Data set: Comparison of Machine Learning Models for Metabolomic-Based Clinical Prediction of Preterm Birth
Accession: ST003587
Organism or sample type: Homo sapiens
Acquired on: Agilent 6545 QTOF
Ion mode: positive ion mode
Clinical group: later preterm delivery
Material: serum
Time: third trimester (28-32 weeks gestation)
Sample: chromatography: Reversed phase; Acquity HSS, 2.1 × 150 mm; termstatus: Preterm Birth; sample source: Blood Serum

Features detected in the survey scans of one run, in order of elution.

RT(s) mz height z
307 199.130 6.5e2 -
307 189.089 1.6e3 -
307 935.548 3.9e2 -
307 226.968 4.8e2 -
307 104.044 4.2e2 -
307 106.005 3.6e2 -
308 207.063 1.6e3 -
308 984.579 4.7e2 -
308 267.994 1.2e3 -
308 90.008 4.0e2 -
308 811.476 3.9e2 -
309 483.292 5.6e2 -
309 594.358 4.3e2 -
309 109.101 1.2e3 -
309 300.216 9.3e2 -
309 990.586 4.7e2 -
309 674.257 3.7e2 -
310 934.552 5.6e2 -
310 251.088 1.3e3 -
310 329.156 5.8e2 -
310 211.131 3.9e2 -
310 266.003 3.9e2 -
311 269.098 2.2e3 -
311 583.328 1.0e3 1
311 990.085 3.9e2 -
311 207.159 7.8e2 -
311 227.161 3.8e2 -
312 291.111 1.3e3 -
312 406.215 8.0e2 2
312 209.078 3.9e2 -
312 164.104 8.7e2 -
312 240.121 6.3e2 -
312 131.085 6.0e2 -
312 210.110 4.9e2 -
312 203.094 3.7e2 -
312 150.091 9.6e2 -
312 885.522 5.3e2 -
312 293.135 4.1e2 -
313 107.513 6.7e2 -
313 263.125 4.8e2 -
313 997.589 4.0e2 -
313 317.192 2.2e3 1
313 249.109 1.0e3 -
313 135.044 8.8e2 -
313 553.317 4.2e2 -
313 245.117 3.9e2 -
314 405.208 6.9e2 -
314 996.923 4.1e2 -
314 167.106 4.0e2 -
314 194.117 3.8e2 -
314 497.308 4.7e2 -
314 959.566 4.5e2 -
315 283.150 3.8e2 -
315 281.134 6.4e2 -
315 217.106 4.7e2 -
315 123.057 8.4e2 -
315 316.172 7.7e2 -
315 299.181 5.5e2 -
315 742.749 3.7e2 -
316 283.114 8.9e2 -
316 728.748 6.4e2 2
316 739.740 4.8e2 -
316 736.732 3.9e2 2
316 428.229 7.0e2 -
316 241.140 4.2e2 -
316 222.110 5.7e2 -
317 731.757 5.8e2 2
317 289.103 4.1e2 -
317 325.169 3.7e2 -
317 627.353 3.6e2 -
317 279.119 1.4e3 -
317 297.130 1.1e3 -
317 321.130 7.8e2 -
317 243.120 7.2e2 -
317 186.149 5.4e2 -
317 386.240 5.4e2 -
317 295.151 4.9e2 -
317 171.081 3.5e2 -
318 208.130 1.9e3 -
318 231.158 2.1e3 1
318 206.115 1.2e3 -
318 144.062 7.3e2 -
318 277.104 4.0e2 -
319 261.109 1.6e3 -
319 69.994 5.7e2 -
319 996.588 4.5e2 -
319 329.155 7.7e2 -
319 480.284 4.7e2 -
319 184.206 3.7e2 -
320 450.241 6.5e2 -
320 449.234 5.0e2 -
320 327.176 4.8e2 -
320 223.093 1.7e3 -
321 479.281 2.1e3 -
321 231.022 1.5e3 -
321 267.156 6.2e2 -
321 245.114 5.7e2 -
321 218.094 5.0e2 -
322 325.125 1.9e3 1
323 160.957 3.5e2 -
323 163.073 5.6e2 -
323 275.088 4.2e2 -
323 228.128 4.1e2 -
323 153.090 5.3e2 -
324 218.211 1.6e3 -
324 215.065 1.1e3 -
324 265.103 4.0e2 -
324 193.997 4.6e2 -
324 472.255 5.3e2 -
324 293.135 4.5e2 -
324 209.048 4.3e2 -
325 285.130 1.6e3 -
325 197.117 9.9e2 -
325 331.171 3.9e2 -
325 179.106 3.8e2 -
325 207.098 1.9e3 -
325 272.185 9.5e2 -
325 641.731 4.8e2 2
325 657.697 4.2e2 -
326 619.750 2.2e3 2
326 197.078 8.8e2 -
326 237.109 1.4e3 -
326 630.741 1.2e3 2
326 171.101 3.8e2 -
326 638.723 2.1e3 2
326 649.714 3.6e2 -
327 209.114 1.4e3 -
327 213.120 3.6e2 -
327 145.035 3.6e2 -
327 523.307 1.3e3 1
327 247.085 8.9e2 -
327 107.070 4.7e2 -
327 145.017 3.7e2 -
327 221.077 3.7e2 -
327 101.043 9.6e2 -
327 493.260 3.7e2 -
328 373.181 8.9e2 -
328 183.081 3.6e2 -
328 425.299 1.5e3 1
328 494.268 5.7e2 -
328 91.006 3.6e2 -
329 223.169 1.9e3 1
329 279.119 1.8e3 -
329 241.104 5.9e2 -
329 241.203 9.3e2 2
329 300.252 3.7e2 -
329 287.146 2.0e3 -
329 191.068 1.6e3 -
329 406.248 7.8e2 -
329 123.080 6.4e2 -
329 227.161 4.7e2 -
329 386.239 3.7e2 -
330 343.171 1.7e3 1
330 182.190 1.0e3 -
330 253.104 4.0e2 -
330 193.997 3.6e2 -
330 165.067 4.0e2 -
330 273.168 1.5e3 -
330 268.084 6.0e2 -
330 255.156 3.9e2 -
330 211.093 2.0e3 -
330 227.059 1.8e3 -
330 233.075 1.7e3 -
330 139.006 8.9e2 -
330 171.101 7.5e2 -
330 208.085 4.9e2 -
330 309.165 3.6e2 -
331 125.541 8.7e2 -
331 214.143 7.6e2 -
331 180.033 4.9e2 -
331 125.096 4.1e2 -
331 516.282 3.7e2 -
331 227.125 1.3e3 -
331 497.307 3.9e2 -
332 215.127 8.4e2 -
332 156.560 5.7e2 -
332 277.102 5.0e2 -
332 299.181 5.8e2 -
332 567.333 7.9e2 -
333 233.138 3.8e2 -
333 329.155 6.2e2 -
333 375.197 5.4e2 -
333 321.129 4.0e2 -
333 154.122 6.2e2 -
334 225.146 6.8e2 -
334 538.294 4.3e2 -
334 137.054 7.2e2 -
334 297.131 4.4e2 -
335 160.991 2.1e3 -
335 202.017 1.6e3 -
335 217.989 4.8e2 -
335 91.007 3.7e2 -
335 277.140 3.5e2 -
335 269.135 2.1e3 -
335 283.150 1.6e3 -
335 239.125 1.3e3 -
335 235.153 1.3e3 -
335 101.060 1.2e3 -
335 197.115 9.3e2 -
335 208.034 8.0e2 -
335 241.104 5.6e2 -
335 234.993 3.9e2 -
335 167.012 3.8e2 -
337 245.173 6.8e2 -
337 345.187 7.6e2 -
337 351.110 4.9e2 -
337 403.228 4.4e2 -
337 321.129 3.9e2 -
337 221.078 1.7e3 -
337 281.098 1.1e3 -
337 211.131 3.7e2 -
338 191.128 2.3e3 -
338 238.141 6.8e2 -
338 117.091 6.1e2 -
338 140.068 5.2e2 -
338 202.112 5.2e2 -
338 611.359 4.9e2 -
338 99.080 2.2e3 -
338 172.028 2.1e3 -
338 188.000 1.3e3 -
338 161.065 1.1e3 -
338 71.086 9.8e2 -
338 465.199 9.4e2 -
338 136.056 7.3e2 -
338 86.517 6.9e2 -
338 112.990 6.5e2 -
338 109.101 3.7e2 -
338 190.000 3.5e2 -
338 235.092 1.4e3 -
338 217.081 6.9e2 -
338 482.189 6.9e2 -
338 265.140 5.8e2 -
338 377.046 5.1e2 -
338 218.086 4.1e2 -
338 434.157 3.9e2 -
338 311.145 3.8e2 -
339 156.067 7.4e2 -
339 419.223 4.8e2 -
339 360.056 4.1e2 -
339 295.151 3.6e2 -
339 177.088 1.8e3 -
339 167.118 5.3e2 -
339 303.119 5.0e2 -
340 186.221 1.1e3 -
340 184.206 7.6e2 -
340 234.111 7.3e2 -
340 235.130 4.7e2 -
341 416.313 5.8e2 -
341 122.096 4.0e2 -
341 104.008 3.9e2 -
341 90.507 1.4e3 -
342 128.106 6.7e2 -
342 181.120 6.6e2 -
342 494.300 6.2e2 -
342 475.206 4.0e2 -
343 207.158 8.6e2 -
343 199.093 3.8e2 -
343 333.143 6.8e2 -
344 267.155 5.0e2 -
344 205.083 8.5e2 -
345 135.116 4.7e2 -
346 153.127 9.4e2 -
346 463.249 5.3e2 -
346 160.956 4.1e2 -
346 370.143 3.7e2 -
346 151.070 1.1e3 -
346 91.504 6.3e2 -
346 227.164 5.6e2 -
346 118.122 4.6e2 -
346 224.126 3.8e2 -
346 183.078 2.0e3 -
346 98.984 9.2e2 -
346 253.140 9.0e2 -
346 263.184 4.6e2 -
347 210.111 2.0e3 -
347 315.176 4.3e2 -
347 246.177 4.0e2 -
348 265.103 6.8e2 -
348 309.129 4.4e2 -
348 301.161 4.2e2 -
348 537.323 1.9e3 1
349 314.231 1.1e3 -
349 238.142 4.1e2 -
349 507.276 3.8e2 -
349 249.109 1.4e3 -
349 200.128 1.2e3 -
349 241.140 1.7e3 -
349 274.140 9.8e2 -
349 345.187 3.6e2 -
350 246.130 6.3e2 -
350 251.088 4.1e2 -
350 123.080 4.1e2 -
350 225.110 3.7e2 -
350 327.142 6.9e2 -
350 296.107 6.4e2 -
350 215.115 4.6e2 -
350 365.048 3.8e2 -
350 281.097 2.2e3 -
350 71.086 2.0e3 -
350 297.061 1.5e3 -
350 291.051 1.2e3 -
350 311.145 1.0e3 -
350 533.186 5.8e2 -
350 336.085 5.5e2 -
350 206.087 5.4e2 -
350 334.136 5.1e2 -
350 231.107 4.5e2 -
350 341.189 4.5e2 -
350 276.118 3.8e2 -
350 293.052 3.7e2 -
350 426.675 3.6e2 -
351 107.966 1.8e3 -
351 229.075 1.8e3 -
351 223.049 1.6e3 -
351 377.046 1.2e3 -
351 219.089 1.1e3 2
351 324.134 1.0e3 2
351 345.157 7.6e2 -
351 456.140 6.8e2 -
351 550.177 6.5e2 -
351 140.068 5.8e2 -
351 259.101 5.3e2 -
351 243.941 5.1e2 -
351 332.119 4.8e2 -
351 382.039 4.3e2 -
351 339.094 4.2e2 -
351 432.163 4.1e2 -
351 449.221 3.5e2 -
351 321.121 2.1e3 1
351 419.194 2.0e3 1
351 360.056 1.9e3 -
351 337.093 1.8e3 -
351 161.065 1.7e3 -
351 313.147 9.9e2 2
351 403.228 9.6e2 -
351 190.000 8.4e2 -
351 455.170 5.7e2 -
351 462.024 5.7e2 -
351 331.616 5.7e2 -
351 279.072 5.4e2 -
351 220.086 5.3e2 -
351 469.192 5.0e2 -
351 567.167 4.8e2 -
351 90.976 4.5e2 -
351 156.050 4.3e2 -
351 411.053 3.8e2 -
351 359.031 3.8e2 -
351 263.057 3.7e2 -
351 428.043 3.7e2 -
351 155.038 2.0e3 -
351 117.091 9.1e2 -
351 314.148 5.7e2 -
351 203.111 5.4e2 -
352 277.083 4.4e2 -
352 136.056 1.6e3 -
352 192.131 5.5e2 -
352 203.065 5.2e2 -
352 375.233 1.8e3 1
352 156.068 1.2e3 -
352 329.192 1.1e3 -
352 285.065 4.3e2 -
353 581.349 1.4e3 1
353 237.109 1.0e3 -
353 265.103 5.0e2 -
353 253.104 3.5e2 -
353 86.517 7.6e2 -
353 196.131 6.7e2 -
353 279.155 4.6e2 -
353 283.151 1.4e3 -
353 290.043 9.1e2 -
353 281.135 5.3e2 -
354 112.990 8.9e2 -
354 194.134 4.1e2 -
354 259.151 3.7e2 -
354 123.080 7.6e2 -
354 285.129 4.7e2 -
354 263.126 4.0e2 -
354 223.093 3.6e2 -
355 156.138 7.5e2 -
355 430.329 4.0e2 -
356 229.141 1.4e3 -
356 551.301 3.5e2 -
356 273.166 1.2e3 -
356 374.213 8.3e2 -
357 118.122 4.3e2 -
357 179.104 1.0e3 -
357 625.375 9.3e2 -
357 261.108 3.5e2 -
357 293.135 3.8e2 -
358 223.130 1.8e3 -
358 152.016 5.9e2 -
358 289.140 3.8e2 -
358 327.176 3.5e2 -
359 287.182 1.3e3 -
359 209.078 7.7e2 -
359 333.143 6.7e2 -
359 277.140 4.7e2 -
359 231.059 3.9e2 -
360 271.150 1.8e3 -
360 144.138 1.4e3 -
